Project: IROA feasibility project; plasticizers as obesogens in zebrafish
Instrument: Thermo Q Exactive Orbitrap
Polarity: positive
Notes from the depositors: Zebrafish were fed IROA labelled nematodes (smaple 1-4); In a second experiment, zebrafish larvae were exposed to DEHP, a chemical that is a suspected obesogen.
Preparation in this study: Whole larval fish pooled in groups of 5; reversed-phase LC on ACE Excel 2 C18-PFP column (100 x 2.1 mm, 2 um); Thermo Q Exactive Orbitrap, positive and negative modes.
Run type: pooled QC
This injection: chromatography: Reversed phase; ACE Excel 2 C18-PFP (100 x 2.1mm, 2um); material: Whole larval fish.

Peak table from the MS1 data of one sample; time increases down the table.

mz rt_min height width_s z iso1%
99.003 4.82 8.4e4 201 - -
200.972 4.84 7.0e4 203 - -
79.520 4.86 8.6e4 23 - -
160.973 4.88 4.8e4 212 - -
187.986 4.89 1.1e5 219 - -
140.996 4.89 4.3e4 221 - -
118.942 4.89 4.1e4 201 - -
97.008 4.89 4.7e4 200 - -
120.981 4.91 1.9e5 183 - -
105.003 4.92 6.2e4 182 - -
165.982 4.93 3.6e4 235 - -
226.974 4.93 3.6e4 218 - -
148.976 4.97 3.2e5 206 - -
90.977 4.97 9.8e4 18 - -
166.986 4.98 7.6e4 131 - -
120.966 4.98 3.6e4 207 - -
140.961 5.00 4.7e4 215 - -
137.987 5.01 1.1e5 220 - -
129.020 5.01 6.0e4 213 - -
161.969 5.01 1.0e5 201 - -
154.941 5.06 4.7e4 211 - -
102.518 5.09 4.6e4 229 - -
92.010 5.11 3.8e4 208 - -
90.504 5.11 3.4e4 26 - -
226.951 5.15 3.4e4 202 - -
121.072 5.16 1.2e5 222 - -
116.966 5.20 1.6e5 202 - -
125.003 5.22 6.3e4 184 - -
163.965 5.23 4.4e4 213 - -
143.054 5.24 4.1e4 135 - -
146.029 5.24 5.8e4 189 - -
147.989 5.26 4.0e4 212 - -
162.007 5.26 1.1e5 190 - -
79.520 5.28 8.7e4 28 - -
90.977 5.34 9.8e4 38 - -
130.017 5.39 7.3e4 212 - -
252.090 5.43 4.0e4 7 - -
89.035 5.44 1.2e5 49 - -
126.027 5.57 5.6e4 168 - -
236.094 5.59 3.6e4 6 - -
